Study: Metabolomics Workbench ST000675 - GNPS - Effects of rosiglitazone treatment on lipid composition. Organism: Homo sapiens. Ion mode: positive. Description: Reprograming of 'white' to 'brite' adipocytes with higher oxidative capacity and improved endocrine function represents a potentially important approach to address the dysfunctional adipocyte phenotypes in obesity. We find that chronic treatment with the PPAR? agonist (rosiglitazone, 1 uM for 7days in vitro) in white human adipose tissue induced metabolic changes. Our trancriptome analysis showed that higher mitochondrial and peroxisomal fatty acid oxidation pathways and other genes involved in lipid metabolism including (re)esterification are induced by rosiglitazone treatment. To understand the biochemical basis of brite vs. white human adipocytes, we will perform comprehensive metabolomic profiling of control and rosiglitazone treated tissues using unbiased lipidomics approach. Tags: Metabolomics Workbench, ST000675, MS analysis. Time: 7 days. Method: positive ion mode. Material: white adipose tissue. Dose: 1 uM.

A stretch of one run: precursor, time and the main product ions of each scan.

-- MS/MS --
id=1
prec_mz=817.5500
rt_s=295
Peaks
163.111 (6); 179.104 (6); 203.146 (1); 219.174 (20); 235.168 (2);
308.111 (2); 346.175 (2); 364.186 (6); 470.227 (14); 526.273 (2);
526.296 (9); 576.265 (4); 582.345 (5); 582.363 (3); 632.333 (20);
688.351 (2); 688.392 (43); 697.537 (1); 744.450 (20); 757.566 (2);
800.525 (20); 817.545 (100)

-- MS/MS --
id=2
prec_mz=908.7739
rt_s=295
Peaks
165.091 (54); 165.113 (2); 179.098 (4); 309.272 (3); 413.272 (2);
414.268 (5); 429.371 (100); 445.354 (3); 446.395 (34); 510.364 (4);
621.306 (12); 638.325 (3); 666.360 (4); 831.573 (2); 855.600 (4);
855.698 (4); 908.772 (57)

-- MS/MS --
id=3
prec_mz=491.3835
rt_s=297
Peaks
59.061 (54); 59.067 (60); 100.116 (29); 101.112 (45); 403.328 (11);
431.335 (100)

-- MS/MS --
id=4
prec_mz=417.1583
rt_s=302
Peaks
128.951 (35); 135.085 (27); 147.119 (38); 151.071 (100); 151.081 (33);
152.077 (67); 153.085 (19); 177.081 (83); 178.092 (47); 179.102 (10);
191.106 (54); 192.101 (21); 206.125 (56); 223.052 (23); 271.200 (38);
335.176 (28)

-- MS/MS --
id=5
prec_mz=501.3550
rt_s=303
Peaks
59.063 (32); 441.340 (22); 457.352 (100); 457.378 (50)

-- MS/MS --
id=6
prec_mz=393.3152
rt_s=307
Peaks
58.080 (3); 69.072 (7); 121.031 (5); 149.023 (86); 150.027 (100);
151.032 (43); 167.041 (5); 168.027 (3); 168.038 (4); 169.043 (14);
267.181 (24); 268.186 (12); 281.167 (21)

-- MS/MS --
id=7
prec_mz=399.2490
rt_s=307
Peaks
57.073 (4); 59.068 (20); 199.075 (100); 256.957 (17); 299.160 (46);
338.969 (34); 339.020 (10)

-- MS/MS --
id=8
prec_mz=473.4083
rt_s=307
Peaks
151.079 (6); 163.074 (4); 167.071 (8); 177.090 (23); 191.101 (4);
209.083 (4); 219.137 (16); 369.184 (3); 413.268 (37); 413.351 (6);
415.357 (39); 417.155 (3); 441.341 (34); 473.408 (100)

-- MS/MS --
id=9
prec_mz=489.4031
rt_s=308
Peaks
59.063 (12); 83.086 (1); 165.087 (2); 166.101 (1); 177.094 (2);
428.368 (3); 429.363 (5); 429.378 (11); 431.363 (5); 447.382 (4);
471.380 (1); 472.343 (3); 489.401 (100)

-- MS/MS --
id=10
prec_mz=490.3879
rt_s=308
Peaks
59.059 (1); 59.065 (5); 100.112 (14); 151.070 (1); 165.092 (14);
167.074 (4); 209.073 (8); 413.351 (9); 428.364 (3); 430.357 (1);
431.340 (2); 431.356 (4); 445.361 (5); 473.351 (9); 473.377 (14);
490.393 (100)

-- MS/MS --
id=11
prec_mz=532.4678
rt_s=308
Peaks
59.059 (14); 59.065 (14); 100.109 (9); 100.120 (27); 102.128 (27);
151.072 (33); 177.112 (53); 327.237 (48); 369.361 (60); 433.411 (74);
445.389 (19); 532.463 (100)

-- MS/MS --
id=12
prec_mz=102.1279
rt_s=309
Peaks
53.005 (1); 58.069 (10); 60.048 (52); 60.085 (15); 61.066 (1);
74.099 (6); 102.130 (100)

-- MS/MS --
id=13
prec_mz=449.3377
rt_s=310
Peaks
59.064 (43); 59.071 (6); 125.058 (4); 151.070 (3); 221.078 (4);
416.367 (24); 431.340 (2); 432.339 (12); 449.342 (100)

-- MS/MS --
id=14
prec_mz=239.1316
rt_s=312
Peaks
59.051 (14); 80.955 (8); 85.086 (4); 105.033 (48); 127.050 (30);
137.039 (5); 163.078 (100); 169.102 (23); 180.975 (30); 197.087 (19);
197.101 (6)

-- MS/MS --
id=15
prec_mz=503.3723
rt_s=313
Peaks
137.061 (4); 307.298 (12); 503.371 (100)

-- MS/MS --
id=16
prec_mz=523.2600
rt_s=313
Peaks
107.051 (3); 131.086 (4); 144.060 (3); 147.076 (3); 159.020 (7);
159.082 (24); 166.063 (14); 167.071 (16); 195.112 (4); 215.087 (9);
402.353 (4); 431.354 (100); 432.363 (59); 523.260 (96)

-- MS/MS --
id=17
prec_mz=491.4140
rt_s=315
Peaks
59.064 (9); 60.065 (2); 167.074 (7); 168.074 (2); 182.087 (2);
204.111 (1); 207.100 (2); 235.131 (1); 431.352 (12); 432.354 (55);
433.352 (2); 433.370 (2); 473.388 (2); 491.409 (100)

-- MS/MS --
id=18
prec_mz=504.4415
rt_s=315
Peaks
74.098 (20); 167.070 (4); 207.102 (1); 403.345 (1); 413.337 (2);
431.349 (53); 504.442 (100)

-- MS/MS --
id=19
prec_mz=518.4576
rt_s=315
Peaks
88.114 (44); 167.070 (2); 413.344 (1); 431.351 (21); 518.457 (100)

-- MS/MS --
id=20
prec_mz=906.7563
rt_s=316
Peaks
431.352 (100); 476.409 (32); 906.754 (17)

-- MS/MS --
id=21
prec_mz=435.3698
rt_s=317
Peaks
151.081 (16); 167.067 (35); 167.080 (9); 168.067 (100); 418.165 (55)

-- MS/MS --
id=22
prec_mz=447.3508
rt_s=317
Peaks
57.073 (4); 85.102 (3); 111.117 (3); 139.039 (4); 139.076 (3);
149.021 (8); 163.072 (4); 163.111 (4); 165.092 (25); 166.094 (6);
177.094 (3); 191.141 (7); 203.104 (3); 251.138 (3); 307.190 (4);
373.308 (4); 405.374 (4); 406.306 (3); 411.368 (4); 419.354 (7);
429.373 (100); 430.356 (3)

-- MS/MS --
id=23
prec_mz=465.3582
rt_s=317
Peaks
138.067 (2); 165.090 (7); 166.063 (18); 167.070 (5); 402.349 (4);
429.379 (2); 430.376 (75); 431.350 (3); 432.360 (100); 448.389 (5);
465.358 (21)

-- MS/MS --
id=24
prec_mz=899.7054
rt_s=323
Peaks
187.038 (6); 453.335 (100); 453.387 (7); 469.361 (4); 899.706 (62)

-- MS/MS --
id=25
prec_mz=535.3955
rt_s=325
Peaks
59.062 (3); 88.114 (7); 111.089 (2); 147.107 (2); 151.114 (1);
153.128 (2); 165.126 (1); 189.127 (4); 193.089 (1); 207.138 (32);
217.116 (3); 235.132 (10); 253.142 (12); 273.091 (2); 363.174 (3);
398.044 (4); 427.364 (2); 453.331 (6); 475.281 (3); 477.394 (7);
518.253 (2); 535.400 (100)

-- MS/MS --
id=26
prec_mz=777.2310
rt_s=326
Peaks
223.062 (5); 281.052 (11); 282.049 (8); 297.076 (6); 309.278 (5);
341.016 (13); 342.007 (4); 355.068 (28); 356.075 (25); 371.104 (21);
372.098 (28); 415.048 (4); 429.102 (8); 430.092 (21); 445.119 (11);
446.120 (31); 503.109 (9); 504.109 (18); 520.144 (7); 726.181 (3);
742.206 (8); 777.235 (100)

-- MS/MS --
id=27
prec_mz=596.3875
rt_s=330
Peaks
88.111 (3); 327.093 (1); 383.138 (9); 439.192 (10); 439.209 (38);
495.266 (30); 551.325 (57); 596.382 (100)

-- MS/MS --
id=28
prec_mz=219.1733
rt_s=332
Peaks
54.991 (2); 98.978 (21); 105.075 (4); 115.058 (2); 119.088 (4);
121.103 (4); 131.087 (1); 133.103 (4); 143.081 (1); 144.088 (2);
145.105 (2); 155.081 (1); 158.998 (2); 159.035 (12); 159.121 (3);
161.134 (4); 170.114 (2); 173.094 (4); 175.147 (2); 188.126 (3);
203.145 (25); 219.176 (100)

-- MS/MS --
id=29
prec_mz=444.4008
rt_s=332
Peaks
55.061 (4); 57.077 (2); 69.074 (5); 111.083 (3); 121.105 (11);
139.115 (16); 145.105 (7); 165.090 (8); 185.118 (100); 297.221 (5);
297.242 (28); 315.248 (4); 426.373 (6); 427.277 (20); 427.375 (100)

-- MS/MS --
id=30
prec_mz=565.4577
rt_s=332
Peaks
59.065 (21); 177.089 (3); 233.158 (2); 401.373 (3); 429.374 (24);
489.394 (74); 505.421 (3); 505.450 (6); 509.185 (2); 547.462 (2);
565.456 (100)
